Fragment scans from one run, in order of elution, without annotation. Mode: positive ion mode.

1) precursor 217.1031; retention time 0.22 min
very strong (> 60 %): 162.9939
strong (25–60 %): 153.0072 190.9873
medium (5–25 %): 108.9625 126.9727 127.9763 134.9970 144.9836 151.0267 163.0452 164.9979 181.0015 191.9899 215.0194

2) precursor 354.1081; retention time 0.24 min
very strong (> 60 %): 245.0480
strong (25–60 %): 97.0282 169.0357 221.0499 246.0519 263.0617
medium (5–25 %): 119.0180 167.0208 174.0474 183.0504 185.0290 189.0435 197.0280 203.0405

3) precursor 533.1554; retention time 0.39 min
very strong (> 60 %): 362.0963
strong (25–60 %): 191.0387 263.0586 272.0639 353.0922
medium (5–25 %): 182.0324 200.0440 261.0289 279.0406 281.0696 321.0497 332.0845 344.0870 363.0969

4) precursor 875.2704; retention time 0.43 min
very strong (> 60 %): 362.0968
medium (5–25 %): 363.1013 533.1557 533.6586
weak (≤ 5 %): 353.0927

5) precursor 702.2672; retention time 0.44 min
very strong (> 60 %): 362.0965
strong (25–60 %): 163.0599
medium (5–25 %): 145.0492 272.0668 325.1140 343.1218 353.0898 365.1064
weak (≤ 5 %): 127.0387 263.0598 281.0697 363.0981

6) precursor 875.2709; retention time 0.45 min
very strong (> 60 %): 362.0970
medium (5–25 %): 363.0998 533.1547
weak (≤ 5 %): 353.0918 533.6529

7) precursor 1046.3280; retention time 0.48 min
very strong (> 60 %): 362.0970
strong (25–60 %): 533.1546
medium (5–25 %): 163.0600 363.0976 365.1065 533.6575
weak (≤ 5 %): 325.1097 343.1245 534.1645

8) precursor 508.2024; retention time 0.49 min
very strong (> 60 %): 120.0811 166.0860
medium (5–25 %): 121.0843 149.0583 167.0897 365.1055
weak (≤ 5 %): 103.0547 131.0491 145.0479

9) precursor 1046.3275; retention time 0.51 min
very strong (> 60 %): 362.0962
strong (25–60 %): 533.1556
medium (5–25 %): 325.1183 343.1216 363.0963 365.1075 533.6576 534.1608
weak (≤ 5 %): 163.0591

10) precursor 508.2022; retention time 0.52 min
very strong (> 60 %): 120.0805
strong (25–60 %): 166.0860
medium (5–25 %): 121.0816 167.0881 365.1034
weak (≤ 5 %): 103.0546 149.0606 279.0367

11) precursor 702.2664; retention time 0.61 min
very strong (> 60 %): 362.0964
strong (25–60 %): 163.0609
medium (5–25 %): 127.0388 145.0487 272.0694 281.0695 325.1138 353.0924 363.0994 365.1068
weak (≤ 5 %): 263.0568 343.1255 344.0942 533.1534

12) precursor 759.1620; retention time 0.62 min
very strong (> 60 %): 483.1036
strong (25–60 %): 261.0281 279.0414 321.0499 417.0502 435.0618 603.1425
medium (5–25 %): 393.0650 419.0366 436.0548 437.0540 484.1031 485.1108 604.1464

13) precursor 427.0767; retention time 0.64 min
very strong (> 60 %): 279.0380
strong (25–60 %): 170.9957 261.0265
medium (5–25 %): 143.0051 143.1404 158.9922 185.0121 189.0052 195.0140 201.0068 203.0216 219.0178 237.0266 321.0452

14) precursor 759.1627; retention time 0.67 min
very strong (> 60 %): 321.0458 483.1022
strong (25–60 %): 261.0287 279.0410 417.0474 435.0551
medium (5–25 %): 329.0394 365.1002 393.0789 419.0423 437.0551 441.0930 543.1393 603.1476

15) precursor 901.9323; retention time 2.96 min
very strong (> 60 %): 226.1187 341.1829
strong (25–60 %): 198.1233 240.1328 460.2167
medium (5–25 %): 116.0703 129.1017 157.0990 227.1008 324.1535 342.1847 873.4089 880.7554 901.9332

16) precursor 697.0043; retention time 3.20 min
very strong (> 60 %): 629.3265
strong (25–60 %): 136.0789 201.1265 217.0814 231.0953 310.1792 349.6779 387.1938 421.2090 500.2820 540.2719 601.3184 630.3219 688.3580

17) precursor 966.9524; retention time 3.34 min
very strong (> 60 %): 231.0973 326.1706 966.9464
strong (25–60 %): 213.0859 217.0795 344.1830 473.2271 524.2392 540.2621 541.2686 542.2422 560.2584 655.3317 740.3889

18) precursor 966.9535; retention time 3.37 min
very strong (> 60 %): 326.1698 542.2413
strong (25–60 %): 213.0836 217.0817 231.0970 310.1724 344.1814 541.2759 637.3197 966.9510
medium (5–25 %): 147.1128 308.1609 524.2310 540.2728

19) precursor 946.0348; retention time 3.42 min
very strong (> 60 %): 946.0330
strong (25–60 %): 414.2358 453.2448 467.2598 566.3318 665.3936 666.3987
medium (5–25 %): 226.1166 325.1881 339.2059 354.1794 356.1897 552.3068 567.3330

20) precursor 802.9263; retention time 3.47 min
very strong (> 60 %): 226.1188 345.1767
medium (5–25 %): 183.1487 198.1233 230.1138 248.1263 327.1656 328.1522 346.1794 377.2178 436.2537 555.3134 581.2776 709.3361

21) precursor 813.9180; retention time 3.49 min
very strong (> 60 %): 345.1767
strong (25–60 %): 226.1185 804.9058 805.4207
medium (5–25 %): 115.0881 198.1220 310.1365 328.1454 339.1945 346.1795 367.1585 622.0293 805.9083 813.9269

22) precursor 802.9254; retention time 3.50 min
very strong (> 60 %): 226.1185 345.1780
medium (5–25 %): 183.1495 198.1215 227.1237 230.1152 231.0940 248.1231 327.1679 328.1472 346.1821 377.2173 436.2515 726.3596

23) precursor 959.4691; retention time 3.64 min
very strong (> 60 %): 286.1766
strong (25–60 %): 183.1490
medium (5–25 %): 211.1444 287.1770 385.2474 858.4103
weak (≤ 5 %): 189.1229 212.1465 858.9091

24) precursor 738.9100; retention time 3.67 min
very strong (> 60 %): 211.1442 244.1656 738.9059
strong (25–60 %): 183.1496 198.1244 226.1188 310.2122 340.1836
medium (5–25 %): 227.1139 452.2094 584.2977 584.8056 600.2721 699.3367

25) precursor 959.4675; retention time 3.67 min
very strong (> 60 %): 286.1758
medium (5–25 %): 183.1517 186.0787 211.1435 628.3677 644.0124 787.8613 787.9620 807.0360 814.0709 830.6281 833.6180 858.8893 913.6707

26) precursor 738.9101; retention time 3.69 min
very strong (> 60 %): 211.1448 226.1181
strong (25–60 %): 129.1021 169.1323 183.1482 227.1057 244.1656 340.1906 738.9103
medium (5–25 %): 310.2090 452.2165 600.2722 601.2711 699.3574

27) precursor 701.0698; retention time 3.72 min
very strong (> 60 %): 200.1034 201.0869 211.1445 226.1185 354.1771 453.2469
strong (25–60 %): 169.1325 183.1484 197.1275 218.1147 233.1281 324.2283 552.3175 677.4000

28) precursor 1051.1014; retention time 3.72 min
very strong (> 60 %): 1051.0996
medium (5–25 %): 183.1495 211.1434 218.1127 226.1192 286.1750 325.1845 354.1783 414.2365 415.2349 453.2463 552.3104 888.9967 889.4916

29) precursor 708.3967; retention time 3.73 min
very strong (> 60 %): 211.1443
strong (25–60 %): 183.1484 201.0867 226.1180 354.1748 453.2456 600.3264 708.4021
medium (5–25 %): 200.1025 212.1455 214.1542 324.2171 425.2455 549.3444

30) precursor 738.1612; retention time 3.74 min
very strong (> 60 %): 169.0965 226.1185 268.1650 480.3171
strong (25–60 %): 200.1023 227.1034 269.1665 339.2369 340.1870 367.2343 692.0297 692.3634
medium (5–25 %): 226.1549 679.4149

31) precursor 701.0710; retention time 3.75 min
very strong (> 60 %): 200.1022 201.0870 211.1427 226.1180 354.1747 453.2454
strong (25–60 %): 169.1360 183.1475 197.1304 218.1126 339.2023 414.2331 552.3168 677.3921

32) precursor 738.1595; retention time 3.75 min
very strong (> 60 %): 169.0955 226.1161 227.1029 268.1652 367.2323 480.3163
strong (25–60 %): 183.0745 198.1228 200.1015 340.1870 368.2344 566.3287 600.2644 692.0311

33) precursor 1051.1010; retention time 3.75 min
very strong (> 60 %): 1051.1036
strong (25–60 %): 354.1736 414.2335 453.2489
medium (5–25 %): 211.1420 226.1197 324.2288 327.1961 524.3182 552.3080 776.4699 875.5351 889.5143 889.9871

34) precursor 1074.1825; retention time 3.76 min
very strong (> 60 %): 286.1772
medium (5–25 %): 171.0705 183.1559 211.1432 287.1787 302.1729 385.2425 593.7961 701.8075 896.0734 902.7297 959.1955 972.7978 979.7916

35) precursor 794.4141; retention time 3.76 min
very strong (> 60 %): 226.1158 345.1756
strong (25–60 %): 227.1218 346.1797 377.2207 436.2565 581.2765 709.3270
medium (5–25 %): 198.1229 230.1102 437.2673 438.2343 470.2419 598.3041

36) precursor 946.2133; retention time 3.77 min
very strong (> 60 %): 414.2328
strong (25–60 %): 200.1075 218.1139 226.1171 233.1265 243.1098 354.1823 372.1567 453.2471 552.3063 613.3419 613.8492 663.4020
medium (5–25 %): 243.1435

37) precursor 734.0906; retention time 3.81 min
very strong (> 60 %): 185.1649 213.1586 226.1203 354.1756
strong (25–60 %): 183.1486 200.1029 201.0869 218.1129 310.2119 325.1873 414.2354 453.2443 552.3103 663.3840

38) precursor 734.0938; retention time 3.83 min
very strong (> 60 %): 185.1643 213.1586 226.1176 354.1746
strong (25–60 %): 169.1306 183.1508 200.1030 201.0858 218.1124 414.2347 453.2452 552.3200 663.3804 682.3770

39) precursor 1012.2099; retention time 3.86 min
very strong (> 60 %): 243.1095 372.1535 426.2367 485.2352 729.4042 735.4053 763.4088
strong (25–60 %): 197.1278 298.1769 448.2310 523.2982 598.3215 735.9102 782.9084

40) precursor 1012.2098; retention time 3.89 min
very strong (> 60 %): 243.1091 372.1526 426.2341 735.4052 763.4136
strong (25–60 %): 132.0786 280.1635 298.1743 485.2370 522.7957 523.2990 644.8363 729.3997 735.9012

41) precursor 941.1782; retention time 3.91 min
very strong (> 60 %): 268.1648 367.2354
strong (25–60 %): 169.0963 200.1043 226.1178 467.2609 480.3175 566.3297 679.4122
medium (5–25 %): 169.1315 183.0763 339.2428 368.1920 874.8143

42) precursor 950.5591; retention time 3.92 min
very strong (> 60 %): 233.1279 261.1226 376.1891 950.5567
strong (25–60 %): 262.1265 377.1870 762.4752
medium (5–25 %): 234.1344 354.1763 453.2446 552.3115 663.4019 663.9019 763.4737

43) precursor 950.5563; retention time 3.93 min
very strong (> 60 %): 261.1233 376.1860
strong (25–60 %): 226.1186 233.1284 354.1749 950.5591
medium (5–25 %): 262.1229 279.1341 377.1877 453.2498 649.4082 663.9017 762.4830 762.9702

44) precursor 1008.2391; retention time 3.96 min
very strong (> 60 %): 354.1756 414.2324
strong (25–60 %): 218.1146 226.1188 256.1074 355.1774 453.2502 899.0158 899.5255 900.0298
medium (5–25 %): 552.3160 663.4172 849.9879 873.5542

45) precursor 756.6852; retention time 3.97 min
very strong (> 60 %): 226.1181 354.1742
strong (25–60 %): 159.0900 198.1237 200.1044 201.0843 243.1402 274.1226 355.1765 453.2461 552.3253
medium (5–25 %): 256.1075 397.2086 436.2285

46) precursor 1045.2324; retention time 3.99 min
very strong (> 60 %): 243.1084 372.1515 485.2361 862.4772
strong (25–60 %): 280.1653 298.1749 426.2350 572.3295 598.3198 644.8328 729.4044 782.9093 784.9422 785.4427

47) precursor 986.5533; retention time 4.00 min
very strong (> 60 %): 351.2027 379.1974 478.2666 986.5531
strong (25–60 %): 244.1655 450.2716 495.2898 591.3549 608.3771 977.5471
medium (5–25 %): 396.2250 479.2681 977.0411 978.0498

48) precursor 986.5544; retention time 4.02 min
very strong (> 60 %): 351.2046 379.1985 478.2674 986.5504
strong (25–60 %): 226.1203 244.1649 479.2689 495.2913 591.3536 608.3757 977.0488 977.5483
medium (5–25 %): 352.2052 978.0471

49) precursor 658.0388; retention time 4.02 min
very strong (> 60 %): 226.1181 227.1027 244.1658 340.1855 351.2023 495.2883 608.3743
strong (25–60 %): 169.0948 198.1220 378.2153 379.2019 478.2686 590.3639 600.2722

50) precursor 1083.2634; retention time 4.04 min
very strong (> 60 %): 572.3289 572.8328 784.9467 785.4463 862.4805
strong (25–60 %): 169.1329 197.1292 280.1650 426.2350 485.2335 598.3185 711.3995 839.4502 839.9472

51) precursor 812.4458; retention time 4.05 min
very strong (> 60 %): 280.1666
strong (25–60 %): 110.0706 183.1495 197.1284 205.1187 211.1443 252.1082 282.1799 298.1730 426.2379 448.2329 485.2345 598.3167 729.4017

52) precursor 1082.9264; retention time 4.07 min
very strong (> 60 %): 280.1660 298.1752 415.2563 426.2354 485.2338 598.3174 784.9410 785.4407 839.4539 862.4752 1052.5688
strong (25–60 %): 205.1187 572.3270 839.9509

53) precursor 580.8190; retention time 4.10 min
very strong (> 60 %): 201.1240
strong (25–60 %): 116.0728 251.1504 365.1914
medium (5–25 %): 110.0698 211.1508 229.1189 244.0911 279.1380 358.1649 366.1878 472.1978 494.2406 558.2974

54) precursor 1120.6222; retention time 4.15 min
very strong (> 60 %): 199.1813 227.1748 415.2547 572.3268 598.3158 784.9445 785.4384 862.4770
strong (25–60 %): 243.1079 298.1780 372.1512 426.2323 814.4570 1120.6260

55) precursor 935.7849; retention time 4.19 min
very strong (> 60 %): 226.1197 354.1762 414.2359 890.0222
strong (25–60 %): 201.0891 218.1121 226.1556 243.1458 323.1702 325.1902 453.2465 873.5558 889.5184 890.5298

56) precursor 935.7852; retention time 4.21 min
very strong (> 60 %): 226.1203 354.1755 414.2311
strong (25–60 %): 200.1047 201.0885 218.1128 243.1456 323.1721 415.2330 552.3098 711.4050 890.0219 890.5274 905.4968

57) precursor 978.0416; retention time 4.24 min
very strong (> 60 %): 379.1975 478.2674
strong (25–60 %): 351.2026 380.1998 479.2667 591.3516
medium (5–25 %): 143.1180 226.1175 244.1634 352.2082 450.2716 451.2709 592.3487 738.9030

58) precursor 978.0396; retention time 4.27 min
very strong (> 60 %): 379.1979 478.2674
strong (25–60 %): 351.2023 450.2678 591.3490
medium (5–25 %): 143.1198 183.1500 226.1180 252.1277 380.2043 479.2697 584.8027 592.3513 738.9045

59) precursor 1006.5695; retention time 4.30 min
very strong (> 60 %): 244.1298
medium (5–25 %): 147.0759 185.1334 226.1529 245.1274 246.1309 323.1718 453.2419 504.2479 505.2485 891.0426 906.4907
weak (≤ 5 %): 354.1880 552.3060

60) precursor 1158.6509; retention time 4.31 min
very strong (> 60 %): 227.1738
strong (25–60 %): 199.1817 340.2636 426.2308 448.2314 454.3040 711.4021 729.4064 785.4481 862.4858 1143.6506 1144.6499 1158.6578
medium (5–25 %): 872.0048

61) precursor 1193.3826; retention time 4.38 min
very strong (> 60 %): 204.0864 366.1410
strong (25–60 %): 138.0540 168.0634 186.0758
medium (5–25 %): 126.0581 143.1185 169.1412 205.0851 299.1642 325.1892 367.1490 509.3088 623.4028

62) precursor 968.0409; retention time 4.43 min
very strong (> 60 %): 169.1320 197.1268 226.1178 280.1659 426.2361 522.7972 729.4025 763.4072
strong (25–60 %): 282.1779 339.2001 396.2240 603.3455 721.4541 834.5375

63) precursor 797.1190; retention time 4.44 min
very strong (> 60 %): 226.1174 345.1788
strong (25–60 %): 183.1479
medium (5–25 %): 198.1193 211.1401 223.1531 230.1164 231.1004 346.1773 436.2501 462.2900 534.3739 598.3000 781.4378

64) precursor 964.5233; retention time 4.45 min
very strong (> 60 %): 226.1198
strong (25–60 %): 169.1335 328.1695 339.2034 441.2537 454.2645 507.2231 845.4210 849.9440 906.4881 964.5206
medium (5–25 %): 280.1644 341.1457 906.9880

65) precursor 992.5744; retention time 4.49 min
very strong (> 60 %): 169.1332 197.1277 230.1125 280.1623 325.1906 426.2380 509.3046 603.3461
strong (25–60 %): 282.1810 396.2206 572.3267 603.8512 622.3906 729.4035

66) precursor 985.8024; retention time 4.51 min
very strong (> 60 %): 169.1329 197.1304 325.1863 396.2231 509.3104 522.7945 523.2911 622.3942
strong (25–60 %): 230.1142 298.1735 426.2365 448.2290 729.4062 763.4092

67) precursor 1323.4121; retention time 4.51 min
very strong (> 60 %): 1323.4146
strong (25–60 %): 495.2953
medium (5–25 %): 169.1329 197.1284 252.1084 325.1863 396.2263 415.2582 424.2552 608.3767 622.3889 721.4821 834.5385 862.4828

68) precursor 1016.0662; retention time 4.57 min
very strong (> 60 %): 169.1334 197.1279 325.1881 396.2242
strong (25–60 %): 143.1193 183.1491 205.1174 230.1149 280.1670 509.3045 572.3256 572.8268 862.4830 973.5413

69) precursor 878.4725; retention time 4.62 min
very strong (> 60 %): 268.1290 286.1386
strong (25–60 %): 226.1196 371.2275 381.2128 399.2233 507.2258
medium (5–25 %): 110.0696 185.0928 217.1311 242.1153 245.1266 251.1487 339.2066

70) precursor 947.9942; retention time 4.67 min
very strong (> 60 %): 471.2589
strong (25–60 %): 226.1197 341.1443 472.2559
medium (5–25 %): 120.0808 183.1495 185.1679 198.1238 243.1044 340.1612 453.2496 454.2358 473.2450 846.4329

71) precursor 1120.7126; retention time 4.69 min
very strong (> 60 %): 183.1500 211.1431 226.1189
strong (25–60 %): 169.0977 217.1323 245.1289 318.1439 340.1602 367.2324 410.2406 437.2160 453.2440 473.2383 566.3284

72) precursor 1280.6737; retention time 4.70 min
very strong (> 60 %): 183.1505 226.1177 268.1660 410.2403 566.3309 1135.6047 1136.1104
strong (25–60 %): 245.1288 318.1413 437.2166 453.2419 473.2348 480.3185 1038.0510

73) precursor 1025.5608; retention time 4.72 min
very strong (> 60 %): 226.1185 345.1761
strong (25–60 %): 436.2582
medium (5–25 %): 183.1489 198.1214 211.1440 230.1113 248.1302 327.1648 328.1596 346.1789 408.2669 697.3776 780.4291

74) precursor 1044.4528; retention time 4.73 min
very strong (> 60 %): 226.1185
strong (25–60 %): 169.1326 183.1478 197.1279 198.1235 211.1427 243.1454 245.1283 318.1433 354.1807 453.2445 578.2949 889.5318 1038.6249

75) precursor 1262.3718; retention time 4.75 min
very strong (> 60 %): 211.1434 226.1188 268.1650 1072.0614
strong (25–60 %): 318.1455 340.1600 367.2332 410.2416 465.2141 473.2410 578.2921 973.9975 1071.5602 1072.5557

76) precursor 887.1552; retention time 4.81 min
very strong (> 60 %): 187.1438 217.1326 815.7786
strong (25–60 %): 211.1471 226.1186 245.1271 326.2127 507.2240 815.4476 816.1103
medium (5–25 %): 183.1470 227.1019 732.3510 845.4091

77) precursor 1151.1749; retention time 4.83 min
very strong (> 60 %): 226.1186 340.1647 410.2398
strong (25–60 %): 183.1488 211.1436 244.1652 245.1287 268.1660 318.1434 453.2470 473.2390 566.3296 584.3056 584.8091

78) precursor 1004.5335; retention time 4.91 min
very strong (> 60 %): 226.1183 340.1625 584.3381
strong (25–60 %): 341.1645 425.2513 453.2477 585.3414 636.3066 846.4334 939.4799
medium (5–25 %): 312.1695 567.3167 938.4883 938.9827

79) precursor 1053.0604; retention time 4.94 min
very strong (> 60 %): 226.1183 340.1616 453.2460 938.4871 938.9810
strong (25–60 %): 229.1549 312.1656 341.1614 425.2505 454.2455 566.3286 636.3036 846.4417 939.4950

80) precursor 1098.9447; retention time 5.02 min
very strong (> 60 %): 226.1192
strong (25–60 %): 183.1466 211.1436 268.1288 286.1389 436.2567
medium (5–25 %): 129.1027 244.1297 245.1292 323.1757 327.1679 339.2019 381.2120 399.2277

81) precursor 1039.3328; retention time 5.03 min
very strong (> 60 %): 183.1492 226.1192
strong (25–60 %): 211.1440 436.2536
medium (5–25 %): 136.0754 169.1329 198.1237 226.1534 323.1731 327.1666 340.1641 453.2489 511.2875 624.3689

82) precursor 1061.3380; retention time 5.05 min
very strong (> 60 %): 226.1176
strong (25–60 %): 211.1426 340.1613 410.2380 453.2426 566.3243 846.4377 889.5433 938.9839
medium (5–25 %): 183.1489 244.1644 268.1652 584.3065 776.4665

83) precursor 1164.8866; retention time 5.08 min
very strong (> 60 %): 226.1181 345.1763
strong (25–60 %): 183.1489 211.1434 436.2550
medium (5–25 %): 198.1238 268.1299 286.1391 323.1696 339.2002 399.2238 437.2587 555.3117 697.3682

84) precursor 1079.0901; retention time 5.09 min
very strong (> 60 %): 183.1468 226.1181
strong (25–60 %): 136.0754 198.1237 211.1425 226.1555 227.1202 340.1607 410.2405 425.2516 846.4419
medium (5–25 %): 323.1695 339.2017 566.3294

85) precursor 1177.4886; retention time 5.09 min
very strong (> 60 %): 226.1185 341.1794
strong (25–60 %): 436.2569
medium (5–25 %): 183.1507 198.1246 227.1217 323.1746 327.1647 511.2813 624.3704 1059.6183 1173.5548 1173.6503 1173.8110

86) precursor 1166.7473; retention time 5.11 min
very strong (> 60 %): 226.1175
strong (25–60 %): 183.1493 211.1444 323.1678 345.1780 436.2533 437.2606 511.2901 624.3694
medium (5–25 %): 198.1234 226.1565 470.2377 487.2662 1143.6499

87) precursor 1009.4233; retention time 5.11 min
very strong (> 60 %): 226.1189
strong (25–60 %): 183.1475 211.1428 323.1687
medium (5–25 %): 169.1326 198.1223 217.1334 227.1212 245.1274 339.2059 341.1798 342.1855 436.2542 453.2396

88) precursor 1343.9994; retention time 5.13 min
very strong (> 60 %): 438.2336
strong (25–60 %): 226.1198 439.2362
medium (5–25 %): 211.1409 323.1689 341.1772 371.2317 381.2035 399.2280 436.2516 480.3069 624.3773 1060.6100 1293.0211

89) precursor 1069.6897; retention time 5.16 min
very strong (> 60 %): 183.1503 226.1191
strong (25–60 %): 198.1217 211.1428 323.1705 354.1782 436.2531 511.2845 598.3083 624.3748 640.3773 1059.6111
medium (5–25 %): 226.1541 470.2419

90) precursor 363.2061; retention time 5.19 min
very strong (> 60 %): 237.0989
strong (25–60 %): 219.0887
medium (5–25 %): 154.9265 181.9316 183.0705 201.0783 220.0921 238.1015 255.1187 312.9551
weak (≤ 5 %): 105.0348 259.0457 279.1643 306.8356

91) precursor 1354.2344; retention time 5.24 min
very strong (> 60 %): 183.1477 226.1190 268.1643 340.1649 367.2321 410.2428 473.2389 566.3278 578.2990 1171.6206 1172.6232
strong (25–60 %): 244.1636 282.1824 1335.6761

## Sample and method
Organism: Homo sapiens
Instrument: maXis
Material: breast milk
Clinical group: healthy
Method: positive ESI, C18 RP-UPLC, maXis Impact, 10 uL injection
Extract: methanol-water (4:1)
